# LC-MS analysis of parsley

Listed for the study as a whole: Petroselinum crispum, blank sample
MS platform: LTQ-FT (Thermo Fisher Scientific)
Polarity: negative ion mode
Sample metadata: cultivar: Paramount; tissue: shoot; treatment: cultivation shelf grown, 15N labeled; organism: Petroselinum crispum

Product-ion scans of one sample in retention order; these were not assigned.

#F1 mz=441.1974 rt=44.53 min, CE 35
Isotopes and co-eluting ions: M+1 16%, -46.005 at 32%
395.280 100

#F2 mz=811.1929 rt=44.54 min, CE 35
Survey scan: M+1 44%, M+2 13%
767.272 100

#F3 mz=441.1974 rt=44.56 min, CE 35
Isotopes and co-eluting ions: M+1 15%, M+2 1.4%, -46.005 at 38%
395.273 100

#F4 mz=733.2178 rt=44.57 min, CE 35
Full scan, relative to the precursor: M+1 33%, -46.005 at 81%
269.078 12
463.314 4
545.187 38
556.274 3
557.456 35
563.257 50
571.289 3
588.325 9
589.250 5
605.259 26
606.159 2
647.263 3
671.915 4
673.308 2
689.176 100
690.160 4
714.396 6
715.455 10

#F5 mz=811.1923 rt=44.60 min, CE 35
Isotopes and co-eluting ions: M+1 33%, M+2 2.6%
767.301 100
768.343 32
793.301 2

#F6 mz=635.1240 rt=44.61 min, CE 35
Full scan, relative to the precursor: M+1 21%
193.130 9
251.280 24
267.244 22
269.001 10
284.074 34
299.023 100
340.990 46
357.116 76
360.140 18
374.237 67
421.514 16
434.293 79
439.362 27
451.318 18
455.343 26
458.353 33
459.516 79
465.523 28
466.422 46
478.452 94
547.719 10
549.429 40
555.388 43
563.198 58
567.352 55
571.699 23
573.457 52
585.036 20
593.212 46
605.087 17
606.064 32
616.859 39
617.557 24

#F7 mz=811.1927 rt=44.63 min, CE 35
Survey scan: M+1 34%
767.277 100
768.307 3

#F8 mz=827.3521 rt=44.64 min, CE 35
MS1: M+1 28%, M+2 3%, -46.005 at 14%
269.123 14
387.033 18
433.324 31
455.397 9
457.336 10
501.209 30
562.319 11
563.367 15
581.590 10
603.455 10
632.640 9
647.313 13
651.057 28
651.663 28
663.362 26
664.229 18
665.276 15
670.248 12
679.254 44
693.344 15
707.125 21
708.737 18
736.335 10
737.249 100
739.193 13
740.018 20
741.572 18
764.620 9
766.230 14
767.284 25
778.166 9
782.265 51
783.296 72
791.284 10
795.379 19
809.442 86

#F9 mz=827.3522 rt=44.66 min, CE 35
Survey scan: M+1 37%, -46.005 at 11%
258.955 16
351.050 25
387.217 55
433.313 41
501.157 63
521.784 20
573.517 21
579.448 17
601.497 17
603.383 23
620.119 18
632.210 30
647.336 39
651.418 34
653.498 17
663.353 33
664.429 24
665.423 36
679.244 59
707.334 58
709.465 46
736.469 38
737.332 93
741.535 34
749.578 23
765.576 66
766.295 19
767.478 35
782.734 100
783.503 96
791.612 45
795.422 65
804.185 32
805.004 17
808.205 35
809.069 79

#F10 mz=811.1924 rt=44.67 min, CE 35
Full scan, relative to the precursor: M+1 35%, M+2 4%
767.300 100
768.412 3

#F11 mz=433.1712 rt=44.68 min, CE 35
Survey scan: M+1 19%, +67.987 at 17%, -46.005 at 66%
153.104 2
269.038 36
270.081 42
271.094 65
387.121 100
395.388 23
396.285 2
415.304 7

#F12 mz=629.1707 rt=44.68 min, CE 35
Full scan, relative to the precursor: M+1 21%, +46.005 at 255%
197.026 8
259.227 39
277.179 10
300.023 17
304.243 13
313.113 26
321.109 20
341.913 9
358.209 8
366.815 15
387.303 39
388.343 21
405.305 16
434.474 15
445.371 8
451.697 22
453.305 59
466.569 24
467.555 9
490.447 48
507.654 10
509.162 10
522.611 14
531.741 16
542.458 11
547.277 9
565.200 11
567.133 24
584.320 25
585.275 12
588.533 20
593.143 9
598.648 26
601.526 8
610.362 100
611.463 61

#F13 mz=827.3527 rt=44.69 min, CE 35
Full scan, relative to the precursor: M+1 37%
387.092 69
430.672 21
433.052 53
489.296 18
501.285 45
540.313 14
558.151 14
569.132 12
593.121 15
601.233 13
603.271 25
621.660 16
646.731 20
650.501 28
651.421 34
665.374 21
678.414 14
679.304 84
705.478 21
706.834 22
707.701 19
717.485 13
719.685 17
736.504 30
737.424 89
741.428 45
765.197 18
767.416 18
781.434 19
782.333 69
783.406 100
791.346 28
795.275 15
801.253 13
808.396 66
809.329 86

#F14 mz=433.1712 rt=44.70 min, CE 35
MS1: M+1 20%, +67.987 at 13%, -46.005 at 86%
269.097 17
270.051 23
271.092 34
385.186 3
387.217 100
395.148 8
397.477 3
415.087 3

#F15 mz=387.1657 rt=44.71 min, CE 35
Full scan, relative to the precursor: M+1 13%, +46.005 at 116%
161.140 2
181.131 10
183.082 23
203.086 3
206.953 4
225.115 58
327.128 100
345.202 75

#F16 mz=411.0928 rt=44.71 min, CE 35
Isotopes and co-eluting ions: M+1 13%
159.908 9
185.204 19
188.154 24
239.156 27
241.164 100
242.202 39
243.004 77
251.263 10
256.098 7
277.114 8
278.217 14
334.878 15
350.984 28
363.368 19
367.067 90
374.118 6
392.902 29

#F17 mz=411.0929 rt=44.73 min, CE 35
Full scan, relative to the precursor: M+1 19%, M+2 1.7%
241.046 9
241.954 5
242.878 8
248.770 5
367.173 100

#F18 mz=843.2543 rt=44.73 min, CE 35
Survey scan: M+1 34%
343.298 9
367.002 7
433.131 15
505.451 7
507.439 6
516.183 5
551.116 5
573.270 5
621.370 10
649.484 5
662.282 5
663.300 8
664.356 9
665.384 8
666.593 11
667.457 30
680.497 4
681.249 5
683.524 6
703.419 5
709.179 7
710.783 9
722.856 5
757.046 8
763.728 15
781.298 10
783.460 12
795.149 8
797.939 29
798.548 34
799.401 14
806.442 10
810.382 48
811.305 26
824.491 73
825.536 100

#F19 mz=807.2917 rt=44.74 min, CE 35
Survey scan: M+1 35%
319.244 17
335.349 22
367.264 28
417.355 24
442.498 15
474.485 29
497.382 27
502.350 17
505.267 25
537.392 22
563.529 28
589.522 29
590.521 19
615.104 19
629.381 22
630.607 15
631.335 94
643.556 16
645.646 61
659.312 16
680.263 26
684.980 19
719.566 100
721.811 21
727.551 32
735.599 15
745.523 48
747.535 28
760.390 15
762.511 74
763.346 90
772.631 27
775.326 23
778.945 26
788.517 78
789.456 58

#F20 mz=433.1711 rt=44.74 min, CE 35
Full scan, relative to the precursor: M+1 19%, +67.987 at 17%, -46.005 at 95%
269.089 6
270.062 11
271.166 5
387.133 100

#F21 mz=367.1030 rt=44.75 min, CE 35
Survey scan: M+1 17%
117.033 4
118.961 100
163.018 76

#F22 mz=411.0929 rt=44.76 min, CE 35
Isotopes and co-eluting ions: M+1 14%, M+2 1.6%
367.120 100

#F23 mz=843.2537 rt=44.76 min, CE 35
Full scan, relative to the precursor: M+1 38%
367.181 7
410.984 10
433.279 5
447.259 6
448.395 6
469.453 3
471.404 3
485.212 4
486.191 4
501.091 3
505.326 8
530.440 3
582.342 4
591.908 3
661.390 6
662.505 4
663.574 10
664.915 11
665.818 8
666.891 6
667.541 22
681.466 4
753.459 4
755.545 7
757.213 9
762.589 4
763.661 6
781.728 7
783.546 19
798.411 26
799.335 5
807.276 5
810.368 20
811.493 24
824.427 55
825.659 100

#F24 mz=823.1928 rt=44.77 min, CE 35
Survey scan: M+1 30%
314.030 3
315.207 5
347.210 3
361.154 6
367.086 68
375.215 3
410.995 100
430.344 2
493.225 4
519.192 18
562.124 5
575.614 6
583.067 4
587.209 3
605.308 5
607.245 4
641.335 4
646.793 3
647.426 4
659.480 3
661.310 3
675.648 3
684.731 5
689.672 2
701.341 5
721.005 3
735.629 9
736.617 6
750.928 6
775.584 3
777.061 4
778.709 16
779.445 95
791.510 7
804.368 11
805.425 9

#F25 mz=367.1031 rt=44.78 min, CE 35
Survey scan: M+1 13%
116.918 3
118.968 100
162.950 75

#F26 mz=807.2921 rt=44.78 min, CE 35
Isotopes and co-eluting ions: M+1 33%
269.029 18
319.187 26
366.212 17
453.413 24
456.087 26
479.479 35
485.399 27
495.285 20
497.714 46
563.483 23
599.391 31
603.231 38
631.400 22
643.380 30
644.228 19
645.310 56
673.421 38
681.318 40
683.575 18
685.528 59
687.527 32
704.227 23
707.228 23
708.427 16
719.365 30
720.481 28
723.476 36
729.460 29
745.342 67
747.343 20
763.001 75
763.620 39
771.604 34
774.513 16
789.307 100
790.358 42

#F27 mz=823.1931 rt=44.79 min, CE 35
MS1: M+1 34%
315.025 2
359.135 3
367.160 82
368.424 3
410.965 100
417.212 4
456.323 3
519.229 9
529.425 2
595.496 4
603.204 2
611.140 2
637.308 2
644.688 7
647.067 3
647.695 3
661.067 3
743.402 7
778.211 8
779.398 55
791.567 2
804.313 4
805.028 3
805.673 7

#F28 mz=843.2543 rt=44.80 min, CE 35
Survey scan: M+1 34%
367.151 13
410.992 18
447.113 6
487.260 7
501.409 10
504.144 7
505.439 14
510.549 6
516.402 7
565.510 7
581.116 9
639.469 15
649.418 13
662.295 10
663.438 10
665.539 40
666.471 12
667.582 70
678.553 6
681.508 12
707.611 7
713.388 8
723.338 6
741.304 7
745.479 8
757.585 15
763.680 10
781.532 16
783.388 19
798.419 24
799.404 15
806.426 6
810.513 49
811.272 17
824.559 73
825.461 100

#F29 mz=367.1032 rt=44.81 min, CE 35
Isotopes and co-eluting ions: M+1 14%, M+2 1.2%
116.941 4
118.930 100
162.967 83

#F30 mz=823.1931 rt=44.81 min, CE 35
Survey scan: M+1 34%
367.196 70
368.201 33
411.029 33
412.019 24
447.474 6
495.356 10
501.269 13
519.533 9
530.867 9
538.996 8
554.170 18
564.386 15
572.056 10
586.689 11
588.205 15
605.693 12
609.357 7
612.704 9
644.357 7
647.213 24
659.806 11
661.290 19
662.416 8
666.704 6
697.997 12
703.443 8
704.235 6
719.311 16
724.235 15
747.963 7
779.437 100
780.312 47
792.263 26
801.982 6
805.375 54
806.310 15
